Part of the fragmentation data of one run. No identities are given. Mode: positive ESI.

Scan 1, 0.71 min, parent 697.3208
127.0473,64%
155.0473,63%
226.0943,13%
268.1102,21%
286.1215,15%
372.1763,26%
373.1606,28%
414.1899,18%
511.2479,14%
542.2546,23%
543.2389,29%
639.3123,14%
640.2980,17%
697.3213,100%

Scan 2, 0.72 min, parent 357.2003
70.0129,18%
84.0321,8%
86.0119,15%
86.0484,19%
129.0639,11%
130.0112,28%
141.0653,14%
143.0813,10%
147.0411,72%
189.0580,42%
211.0820,7%
227.0786,13%
244.1070,100%
245.1100,12%

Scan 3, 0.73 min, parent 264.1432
70.0128,34%
84.0324,22%
86.0121,52%
86.0486,44%
127.0474,57%
129.0634,36%
130.0475,27%
143.0457,50%
147.0772,52%
155.0476,34%
171.0450,34%
226.1310,23%
244.1433,100%
245.1464,13%

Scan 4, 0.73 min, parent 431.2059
86.0121,41%
86.0483,7%
143.0452,33%
148.0250,8%
171.0447,49%
189.0574,4%
199.1163,8%
205.0553,23%
227.1144,7%
242.0900,7%
300.1010,6%
318.1142,100%
319.1170,15%
431.2061,10%

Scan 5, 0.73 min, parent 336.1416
86.0119,33%
103.0104,3%
110.0287,4%
120.0401,55%
121.0438,5%
171.0443,3%
189.0581,100%
190.0606,8%

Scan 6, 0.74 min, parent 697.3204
127.0473,57%
155.0471,67%
226.0951,13%
268.1089,27%
372.1758,23%
373.1603,30%
414.1897,25%
511.2471,17%
542.2536,27%
543.2404,35%
550.2596,13%
639.3095,14%
640.3003,15%
697.3204,100%

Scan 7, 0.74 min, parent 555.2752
86.0124,10%
127.0473,27%
155.0475,39%
171.0446,36%
185.0982,11%
189.0578,38%
213.0977,9%
268.1095,17%
286.1212,100%
287.1242,19%
343.1477,20%
456.2020,50%
457.2061,14%
555.2748,51%

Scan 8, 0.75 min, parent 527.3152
86.0119,11%
127.0482,11%
129.0638,11%
147.0778,11%
155.0479,19%
171.0443,22%
199.1165,13%
226.1319,14%
244.1429,70%
301.1701,52%
414.2256,100%
415.2301,22%
509.3034,10%
527.3157,68%

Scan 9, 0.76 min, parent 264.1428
70.0128,39%
84.0326,32%
86.0120,56%
86.0483,45%
110.0285,19%
127.0478,60%
129.0636,36%
130.0478,32%
143.0452,51%
147.0772,42%
155.0472,35%
171.0453,28%
226.1310,20%
244.1437,100%

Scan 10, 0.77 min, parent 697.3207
127.0474,53%
155.0470,57%
268.1095,22%
286.1221,15%
372.1761,23%
373.1603,26%
414.1887,23%
511.2462,20%
542.2545,25%
543.2409,31%
550.2596,15%
639.3099,13%
640.2984,19%
697.3209,100%

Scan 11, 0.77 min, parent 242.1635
84.0323,38%
84.9913,17%
86.0486,20%
98.9307,16%
112.0333,24%
112.9921,15%
113.0654,63%
114.0000,11%
141.0656,100%
152.1085,44%
169.0648,11%
170.0742,14%
197.1371,49%
225.1353,88%

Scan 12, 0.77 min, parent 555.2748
86.0121,11%
127.0475,26%
155.0475,34%
171.0450,38%
185.0986,10%
189.0576,39%
213.0975,11%
268.1089,17%
286.1214,100%
287.1248,15%
343.1479,18%
456.2023,47%
457.2053,11%
555.2751,49%

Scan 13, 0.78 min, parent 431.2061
86.0119,54%
86.0482,22%
127.0472,11%
129.0634,11%
143.0457,54%
155.0471,13%
171.0447,100%
188.0416,45%
189.0578,15%
205.0566,24%
242.0915,35%
317.1299,10%
318.1140,95%
319.1170,15%

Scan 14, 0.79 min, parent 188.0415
91.0075,19%
103.0097,3%
115.0124,34%
116.0178,8%
117.0176,15%
118.0242,100%
119.0278,6%
142.0286,27%
143.0365,80%
144.0437,32%
146.0243,31%
155.0264,4%
170.0282,10%

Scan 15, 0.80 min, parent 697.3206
127.0472,49%
155.0474,57%
244.1070,18%
268.1099,17%
286.1216,13%
325.1357,14%
372.1755,25%
373.1608,29%
414.1889,32%
511.2461,21%
542.2537,23%
543.2388,32%
640.2984,16%
697.3195,100%

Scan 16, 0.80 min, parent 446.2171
86.0119,34%
86.0485,11%
143.0453,41%
143.0814,40%
145.0244,8%
148.0254,7%
163.0393,7%
171.0446,46%
171.0812,12%
189.0576,8%
205.0555,9%
258.0882,15%
276.0998,100%
277.1031,12%

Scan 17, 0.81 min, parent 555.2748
70.0130,11%
86.0118,11%
127.0473,29%
129.0635,13%
155.0475,32%
171.0450,36%
189.0580,32%
268.1087,17%
286.1213,100%
287.1243,15%
343.1481,19%
456.2020,45%
457.2066,12%
555.2767,37%

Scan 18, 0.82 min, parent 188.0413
91.0075,24%
115.0124,37%
116.0187,8%
117.0171,16%
118.0241,100%
119.0275,6%
142.0283,25%
143.0366,81%
144.0439,28%
146.0244,30%
170.0285,11%

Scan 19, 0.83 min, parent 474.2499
86.0121,30%
143.0451,35%
155.0469,17%
159.0434,21%
171.0447,75%
173.0612,37%
191.0740,39%
230.0899,28%
244.1068,25%
272.1045,49%
343.1480,45%
361.1601,100%
362.1623,19%
474.2507,29%

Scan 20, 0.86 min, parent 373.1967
86.0122,44%
86.0484,11%
114.0132,4%
143.0450,33%
147.0410,11%
171.0447,39%
199.1159,6%
227.1146,4%
260.1036,100%
261.1067,11%
373.1965,4%

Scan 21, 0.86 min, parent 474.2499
86.0120,30%
143.0456,34%
155.0473,20%
159.0436,22%
171.0447,81%
173.0608,29%
191.0739,33%
230.0898,26%
244.1073,24%
272.1050,55%
343.1490,55%
361.1603,100%
362.1629,18%
474.2509,28%

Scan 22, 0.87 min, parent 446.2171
86.0123,39%
86.0485,21%
130.0116,12%
143.0452,38%
143.0815,90%
148.0251,27%
171.0446,61%
171.0816,30%
187.0433,12%
189.0584,12%
205.0548,36%
258.0875,22%
276.0998,100%
277.1040,20%

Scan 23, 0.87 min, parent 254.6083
83.9952,16%
84.0313,22%
98.9303,16%
110.0292,87%
120.0398,100%
132.9197,27%
148.0776,61%
150.9340,51%
155.9403,30%
156.0416,23%
166.0535,21%
167.0870,20%
173.9521,37%
195.0855,95%

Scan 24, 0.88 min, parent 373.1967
86.0119,53%
86.0486,9%
114.0136,4%
143.0455,36%
147.0408,12%
171.0447,38%
189.0580,3%
197.1009,3%
199.1167,6%
227.1158,5%
260.1035,100%
261.1070,11%
373.1982,4%

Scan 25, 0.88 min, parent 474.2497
86.0117,29%
143.0454,33%
155.0471,19%
159.0427,22%
171.0449,81%
173.0605,26%
191.0736,37%
230.0896,23%
244.1065,24%
272.1046,56%
343.1481,53%
361.1596,100%
362.1623,17%
474.2509,29%

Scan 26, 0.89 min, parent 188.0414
91.0077,20%
115.0119,41%
116.0171,8%
117.0175,14%
118.0242,100%
119.0271,8%
138.9810,4%
142.0285,27%
143.0365,69%
144.0444,27%
146.0239,31%
147.0282,4%
170.0267,11%

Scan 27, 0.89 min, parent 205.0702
91.0075,8%
115.0128,21%
117.0167,14%
118.0241,100%
130.0262,15%
132.0424,31%
142.0286,27%
143.0364,51%
144.0442,41%
146.0244,90%
147.0274,8%
159.0583,15%
170.0281,20%
188.0418,16%

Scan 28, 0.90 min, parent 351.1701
86.0122,49%
86.0485,38%
129.0639,11%
143.0450,28%
143.0817,100%
155.0469,9%
159.0428,12%
171.0445,33%
187.0418,13%
215.0890,28%
232.1176,15%
266.1098,49%
300.1027,10%
326.1315,10%

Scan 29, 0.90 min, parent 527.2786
110.0290,11%
126.0155,11%
198.0962,18%
226.0942,63%
227.0927,15%
313.1360,15%
315.1507,17%
323.1571,13%
333.1624,12%
413.1942,12%
414.2251,11%
430.2218,46%
431.2238,12%
527.2791,100%

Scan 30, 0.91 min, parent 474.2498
86.0121,40%
143.0450,41%
155.0472,20%
159.0428,24%
171.0449,87%
173.0612,35%
191.0742,45%
230.0897,28%
244.1071,24%
272.1048,56%
343.1477,53%
361.1596,100%
362.1627,20%
474.2506,27%

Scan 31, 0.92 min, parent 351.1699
86.0120,54%
86.0484,41%
129.0638,10%
143.0455,30%
143.0818,100%
159.0431,15%
171.0449,34%
173.0608,10%
187.0420,10%
215.0883,32%
232.1173,16%
266.1103,56%
300.1007,11%
326.1315,11%

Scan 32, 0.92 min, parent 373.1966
84.0323,10%
86.0119,63%
86.0479,18%
110.0285,7%
129.0627,15%
130.0480,6%
143.0450,45%
147.0413,14%
147.0772,8%
171.0446,44%
197.1005,10%
199.1170,7%
260.1031,100%
261.1060,10%

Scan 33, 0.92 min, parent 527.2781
70.0127,12%
110.0288,11%
115.0452,13%
198.0965,21%
226.0944,65%
227.0932,12%
313.1350,14%
315.1500,19%
323.1566,13%
413.1962,11%
414.2234,11%
428.2057,15%
430.2209,44%
527.2793,100%

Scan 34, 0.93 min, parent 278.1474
86.0121,74%
86.0485,41%
98.9304,43%
107.0064,43%
116.9448,31%
120.0400,67%
127.0477,45%
136.0378,100%
143.0448,44%
155.0475,29%
171.0443,62%
175.0876,54%
255.1237,62%
272.1523,32%

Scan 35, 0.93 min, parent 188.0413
91.0073,26%
115.0130,41%
116.0167,6%
117.0177,16%
118.0242,100%
119.0278,13%
120.9679,6%
142.0286,28%
143.0365,94%
144.0452,30%
146.0235,46%
155.0257,7%
170.0281,10%
180.9982,8%

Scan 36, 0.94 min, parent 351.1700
86.0120,55%
86.0483,52%
129.0631,11%
143.0448,33%
143.0816,100%
159.0431,14%
171.0446,40%
173.0603,13%
187.0419,14%
215.0878,34%
232.1161,17%
266.1102,51%
300.1022,10%
326.1316,10%

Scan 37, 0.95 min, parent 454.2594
70.0130,9%
84.0323,4%
127.0474,4%
129.0634,33%
155.0472,3%
169.1023,4%
215.1134,100%
216.1167,12%
240.1113,12%
254.1284,8%
337.1738,7%
454.2596,13%

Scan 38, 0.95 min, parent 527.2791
70.0132,14%
115.0448,15%
198.0961,24%
226.0946,68%
227.0953,17%
313.1337,14%
315.1495,21%
323.1561,16%
413.1947,14%
414.2258,14%
428.2068,13%
430.2220,49%
431.2247,12%
527.2789,100%

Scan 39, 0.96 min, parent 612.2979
127.0475,5%
129.0638,5%
143.0454,5%
155.0474,12%
171.0447,32%
189.0579,25%
268.1099,11%
286.1214,100%
287.1245,13%
343.1472,11%
456.2016,63%
457.2048,15%
501.2234,3%
612.2973,4%

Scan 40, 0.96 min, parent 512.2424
70.0124,41%
86.0127,20%
127.0470,20%
129.0637,30%
155.0473,41%
169.0659,32%
171.0442,31%
189.0571,30%
244.1060,100%
268.1106,25%
315.1614,28%
343.1588,76%
414.1895,27%
485.2398,22%

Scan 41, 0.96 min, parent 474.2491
86.0126,33%
129.0634,39%
143.0450,39%
155.0473,29%
171.0452,100%
173.0603,38%
189.0574,38%
191.0733,31%
230.0894,21%
272.1041,50%
343.1485,57%
361.1596,92%
362.1624,23%
474.2522,23%

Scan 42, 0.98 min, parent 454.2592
70.0128,12%
84.0319,5%
127.0473,5%
129.0635,37%
130.0665,3%
155.0478,6%
169.1016,4%
215.1136,100%
216.1167,12%
240.1123,13%
254.1289,8%
309.1754,3%
337.1725,5%
454.2596,14%

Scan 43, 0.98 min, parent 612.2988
127.0472,5%
129.0632,5%
143.0451,6%
155.0475,9%
171.0447,31%
189.0579,24%
268.1095,11%
286.1217,100%
287.1255,18%
343.1491,12%
381.1667,4%
456.2019,70%
457.2052,19%
612.2971,4%

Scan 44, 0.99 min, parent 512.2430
70.0126,42%
86.0120,23%
127.0474,29%
155.0479,51%
169.0658,32%
171.0448,40%
189.0587,41%
244.1070,100%
268.1086,23%
315.1615,25%
343.1595,68%
390.6786,28%
414.1893,41%
485.2403,27%

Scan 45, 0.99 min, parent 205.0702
91.0074,8%
115.0126,19%
117.0173,14%
118.0242,100%
119.0277,8%
130.0265,23%
132.0423,32%
142.0290,25%
143.0367,53%
144.0441,44%
146.0246,90%
159.0580,14%
170.0284,22%
188.0422,13%

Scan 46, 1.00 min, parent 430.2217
70.0130,12%
86.0480,8%
127.0474,79%
128.0506,8%
129.0636,5%
155.0474,100%
156.0515,9%
171.0453,9%
183.1195,16%
188.0415,11%
189.0579,5%
240.1493,7%
268.1465,6%
373.1991,4%

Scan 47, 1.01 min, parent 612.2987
70.0125,4%
127.0472,5%
129.0637,6%
143.0450,5%
155.0469,13%
171.0448,36%
189.0579,27%
268.1091,14%
286.1218,100%
287.1245,16%
343.1465,13%
381.1661,4%
456.2023,72%
457.2041,18%

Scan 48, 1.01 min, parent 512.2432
70.0129,32%
127.0474,24%
141.0650,29%
155.0477,40%
169.0663,26%
171.0447,35%
189.0584,31%
244.1073,100%
268.1107,31%
315.1617,29%
343.1593,75%
414.1897,41%
485.2414,26%
495.2271,21%

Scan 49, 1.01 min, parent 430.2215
70.0129,12%
86.0485,7%
127.0475,83%
128.0501,6%
129.0633,5%
155.0472,100%
156.0508,8%
171.0465,7%
183.1189,17%
189.0576,6%
240.1488,9%
268.1447,6%
325.1724,5%
373.1990,5%

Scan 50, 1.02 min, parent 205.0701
91.0071,9%
115.0127,19%
117.0176,15%
118.0240,100%
130.0268,22%
132.0427,31%
142.0289,23%
143.0365,45%
144.0442,39%
146.0244,94%
147.0275,9%
159.0578,15%
170.0281,18%
188.0421,11%

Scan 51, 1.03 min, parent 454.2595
70.0128,15%
110.0288,9%
127.0475,13%
129.0637,48%
155.0473,11%
169.1019,11%
171.0444,9%
187.0781,6%
215.1134,100%
216.1165,13%
240.1112,17%
254.1283,8%
452.2073,7%
454.2606,17%

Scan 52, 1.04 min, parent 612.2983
86.0115,5%
127.0472,6%
129.0637,6%
143.0454,4%
155.0472,12%
171.0446,30%
189.0580,30%
268.1088,12%
286.1217,100%
287.1251,16%
343.1476,12%
381.1650,4%
456.2021,65%
457.2061,16%

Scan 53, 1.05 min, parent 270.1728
86.0483,7%
98.0148,24%
113.0656,5%
138.0911,10%
141.0653,15%
166.0899,11%
182.1359,4%
183.1194,71%
184.1225,8%
211.1180,100%
212.1215,7%
253.1456,5%
270.1729,17%

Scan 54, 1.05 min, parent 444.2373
86.0122,25%
86.0482,21%
143.0449,34%
143.0821,27%
157.0636,30%
169.1015,28%
171.0451,100%
185.0629,32%
230.0897,14%
242.0913,54%
256.1437,23%
284.1420,22%
327.1873,25%
373.1960,33%

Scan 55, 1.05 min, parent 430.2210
70.0134,19%
86.0125,18%
86.0489,10%
127.0473,82%
128.0507,5%
129.0636,9%
143.0452,10%
155.0470,100%
156.0491,6%
159.0438,7%
171.0440,24%
183.1190,13%
189.0574,10%
268.1439,8%

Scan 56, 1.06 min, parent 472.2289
86.0119,37%
127.0468,38%
129.0631,37%
143.0450,44%
155.0478,42%
171.0446,100%
173.0611,65%
180.0829,32%
181.0673,43%
208.0813,43%
229.0947,34%
343.1476,33%
361.1605,59%
454.2244,36%

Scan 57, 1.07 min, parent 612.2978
70.0136,4%
86.0121,5%
127.0471,5%
129.0639,5%
143.0451,4%
155.0471,15%
171.0445,31%
189.0580,25%
268.1094,13%
286.1212,100%
287.1248,16%
343.1475,11%
456.2019,72%
457.2057,19%

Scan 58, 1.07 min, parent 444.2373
86.0120,26%
86.0485,17%
143.0451,31%
143.0817,24%
157.0638,22%
169.1021,25%
171.0447,100%
185.0621,29%
230.0888,13%
242.0913,49%
256.1442,29%
284.1418,27%
327.1884,21%
373.1973,26%

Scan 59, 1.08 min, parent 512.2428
70.0126,43%
127.0473,42%
155.0481,62%
169.0661,28%
171.0441,39%
189.0569,27%
215.1129,53%
244.1066,100%
315.1619,26%
343.1596,79%
385.1991,33%
390.6772,28%
414.1888,40%
485.2387,33%

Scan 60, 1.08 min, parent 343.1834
70.0131,23%
86.0483,6%
110.0276,3%
127.0472,100%
128.0322,3%
128.0506,6%
155.0473,66%
156.0484,5%
171.0815,4%
183.1194,17%
189.0936,4%
239.1149,3%
286.1584,5%
309.1269,3%

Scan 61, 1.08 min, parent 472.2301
70.0127,46%
127.0475,52%
129.0634,71%
155.0470,52%
171.0446,100%
173.0616,75%
180.0831,56%
181.0674,81%
183.0840,46%
208.0819,93%
209.0665,54%
229.0952,63%
361.1591,54%
454.2230,86%

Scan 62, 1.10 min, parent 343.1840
70.0129,33%
86.0483,6%
110.0286,5%
127.0476,100%
128.0491,6%
129.0625,4%
155.0473,63%
156.0508,6%
183.1192,18%
211.1182,5%
229.1312,4%
239.1161,9%
286.1596,5%
309.1281,4%

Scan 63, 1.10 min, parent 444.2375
86.0121,31%
143.0449,35%
143.0821,21%
157.0635,40%
169.1012,75%
171.0449,100%
185.0622,42%
197.1009,31%
227.0788,40%
242.0913,56%
256.1441,28%
284.1423,32%
327.1875,27%
373.1960,33%

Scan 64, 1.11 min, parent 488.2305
86.0121,32%
86.0482,7%
143.0457,30%
143.0818,17%
148.0246,5%
171.0452,39%
187.0422,6%
189.0585,19%
203.0750,4%
205.0551,22%
226.0946,4%
318.1144,100%
319.1176,16%
373.1592,7%

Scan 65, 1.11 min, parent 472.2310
70.0131,50%
127.0477,39%
129.0638,54%
171.0446,55%
173.0607,77%
180.0830,66%
181.0670,100%
183.0834,45%
187.0790,37%
208.0817,96%
209.0666,54%
229.0949,66%
355.1481,40%
454.2242,91%

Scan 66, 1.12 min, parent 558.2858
143.0457,12%
171.0448,60%
188.0737,15%
214.0924,14%
226.0949,21%
242.0906,100%
243.0921,17%
299.1190,11%
327.1885,33%
342.1628,14%
355.1845,23%
358.1616,21%
370.1605,17%
430.2219,40%

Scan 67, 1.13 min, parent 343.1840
70.0130,27%
86.0482,5%
125.0315,3%
127.0473,100%
128.0502,8%
155.0476,66%
156.0500,5%
183.1193,14%
229.1311,4%
239.1166,11%
267.1137,4%
286.1592,6%
309.1286,8%

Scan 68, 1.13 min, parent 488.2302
86.0122,31%
86.0487,5%
129.0634,5%
143.0451,27%
143.0817,18%
148.0253,8%
171.0447,40%
172.0491,5%
187.0416,5%
189.0573,13%
205.0549,21%
318.1139,100%
319.1172,18%
373.1615,9%

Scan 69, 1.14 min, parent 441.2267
70.0129,15%
86.0122,6%
116.0291,24%
169.1017,100%
170.1044,12%
171.0448,16%
197.1007,45%
201.0962,8%
227.0788,62%
228.0815,8%
229.0946,8%
230.0913,10%
242.0910,6%
326.1571,26%

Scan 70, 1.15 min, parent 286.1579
70.0129,92%
83.0121,8%
86.0121,10%
86.0471,8%
110.0282,59%
120.0402,57%
127.0472,100%
128.0327,11%
141.0657,13%
155.0479,28%
212.0916,23%
229.1301,53%
230.1339,13%
257.1189,12%

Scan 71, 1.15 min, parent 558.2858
171.0453,59%
226.0941,63%
242.0912,100%
243.0891,24%
244.1458,16%
261.0993,26%
327.1883,27%
341.1303,20%
355.1860,20%
358.1601,83%
359.1609,15%
370.1613,23%
414.2262,17%
430.2206,43%

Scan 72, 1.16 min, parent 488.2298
86.0121,36%
86.0484,7%
143.0454,33%
143.0821,18%
148.0256,9%
171.0448,44%
172.0479,4%
187.0418,6%
189.0575,14%
203.0755,4%
205.0553,24%
318.1141,100%
319.1179,16%
373.1615,9%

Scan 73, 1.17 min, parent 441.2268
70.0132,14%
116.0294,27%
169.1019,100%
170.1046,12%
171.0443,12%
197.1008,46%
201.0965,7%
227.0790,61%
228.0817,7%
229.0949,7%
230.0911,6%
245.0910,5%
326.1565,26%
327.1599,6%

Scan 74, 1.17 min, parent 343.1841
70.0129,22%
86.0485,8%
110.0291,4%
127.0474,100%
128.0493,5%
155.0475,62%
156.0494,6%
183.1191,16%
189.0939,3%
211.1197,3%
229.1299,9%
239.1165,19%
286.1562,5%
309.1275,8%

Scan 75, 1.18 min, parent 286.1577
70.0129,98%
84.0321,13%
86.0112,13%
86.0484,13%
103.0096,9%
110.0286,51%
116.0291,11%
120.0410,60%
127.0474,100%
128.0310,15%
141.0640,10%
155.0466,26%
212.0911,12%
229.1306,53%

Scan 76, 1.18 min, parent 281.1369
70.0134,10%
86.0120,11%
98.9304,15%
103.0104,10%
116.9447,9%
120.0402,100%
121.0432,9%
127.0476,15%
134.9589,9%
143.0456,14%
147.0770,13%
155.0469,8%
171.0442,12%
244.1436,32%

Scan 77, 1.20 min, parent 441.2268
70.0133,15%
116.0294,25%
169.1016,100%
170.1045,10%
171.0455,6%
197.1005,48%
198.1036,7%
201.0955,7%
227.0783,61%
228.0818,7%
229.0919,6%
245.0913,5%
326.1566,26%
327.1583,5%

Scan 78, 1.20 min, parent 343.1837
70.0130,35%
84.0323,5%
86.0486,8%
110.0294,8%
116.0288,5%
127.0471,100%
128.0522,5%
129.0641,6%
155.0473,65%
156.0472,8%
183.1197,13%
229.1302,8%
239.1157,10%
309.1276,7%

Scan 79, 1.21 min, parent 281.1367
70.0126,7%
84.0327,6%
86.0119,10%
98.9305,14%
103.0100,12%
120.0401,100%
121.0439,7%
127.0476,13%
129.0636,9%
143.0451,7%
147.0781,13%
155.0476,11%
171.0448,11%
244.1427,25%

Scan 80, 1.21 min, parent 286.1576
70.0133,100%
84.0319,19%
86.0116,17%
103.0088,20%
110.0280,66%
120.0402,86%
127.0478,87%
128.0333,17%
128.0512,17%
141.0644,17%
143.0450,25%
155.0480,41%
212.0911,29%
229.1303,44%

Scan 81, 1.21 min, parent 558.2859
115.0450,17%
171.0444,21%
173.0975,17%
198.0955,23%
226.0942,76%
242.0908,24%
243.0865,19%
244.0699,16%
244.1428,12%
261.0977,27%
341.1309,23%
358.1602,100%
359.1637,18%
414.2270,19%

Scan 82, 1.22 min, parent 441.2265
70.0128,18%
116.0290,25%
143.0450,5%
169.1015,100%
170.1052,12%
171.0451,8%
197.1006,41%
198.1034,5%
201.0956,5%
227.0780,55%
228.0811,6%
229.0938,8%
326.1562,24%
441.2270,4%

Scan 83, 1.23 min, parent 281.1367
70.0124,10%
86.0125,10%
98.9304,11%
103.0097,12%
116.9442,8%
120.0401,100%
121.0425,10%
127.0475,14%
143.0456,14%
147.0769,17%
155.0465,10%
171.0444,12%
226.1289,8%
244.1436,29%

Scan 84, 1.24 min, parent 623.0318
289.9261,5%
331.9397,6%
351.9465,6%
353.9435,4%
393.9595,14%
413.9667,10%
415.9625,10%
455.9785,12%
475.9871,15%
477.9833,27%
540.0028,74%
541.0060,8%
558.0136,25%
623.0319,100%

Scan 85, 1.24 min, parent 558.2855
115.0443,15%
171.0448,18%
173.0973,20%
198.0956,22%
226.0941,63%
242.0912,24%
243.0880,18%
244.0709,20%
244.1426,16%
261.1003,26%
341.1317,27%
358.1592,100%
359.1613,20%
414.2269,23%

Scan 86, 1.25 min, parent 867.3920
171.0430,9%
268.1087,8%
318.1134,7%
398.1938,24%
414.1887,11%
438.1917,11%
454.1919,8%
456.2018,10%
511.2473,65%
512.2498,22%
624.2610,7%
681.3226,100%
682.3240,38%
867.3895,78%

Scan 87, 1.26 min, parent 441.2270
70.0129,19%
86.0116,5%
116.0293,25%
143.0454,5%
169.1013,100%
170.1048,11%
171.0455,8%
181.0672,5%
197.1007,46%
201.0953,6%
227.0791,52%
228.0808,7%
229.0934,5%
326.1561,20%

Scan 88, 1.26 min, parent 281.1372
70.0130,10%
86.0123,12%
98.9299,11%
103.0103,9%
116.9443,9%
120.0403,100%
121.0433,9%
127.0471,14%
129.0632,11%
130.0476,7%
143.0460,13%
147.0769,14%
171.0450,9%
244.1431,30%

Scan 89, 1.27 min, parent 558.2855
115.0452,17%
171.0443,32%
198.0963,24%
226.0946,67%
242.0916,31%
244.0719,16%
244.1435,23%
261.0994,26%
301.1709,18%
341.1340,23%
358.1592,100%
359.1631,20%
414.2260,35%
430.2212,17%

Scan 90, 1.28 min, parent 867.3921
171.0440,6%
268.1089,6%
318.1140,7%
398.1926,24%
414.1870,9%
438.1910,11%
454.1871,9%
456.1986,7%
511.2474,65%
512.2502,20%
624.2635,6%
681.3212,100%
682.3233,43%
867.3907,76%

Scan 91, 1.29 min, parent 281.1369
70.0130,9%
84.0320,8%
86.0119,9%
98.9307,8%
103.0098,7%
120.0404,100%
121.0438,9%
127.0473,14%
129.0635,9%
143.0453,15%
147.0770,12%
155.0467,9%
171.0444,11%
244.1432,26%

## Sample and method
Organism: Pseudomonas fluorescens
Mass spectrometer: impact HD
Extract: methanol
Strain: DSM 106121
Setting: growth temperature 28 C
Medium: DSMZ medium 514
Dataset: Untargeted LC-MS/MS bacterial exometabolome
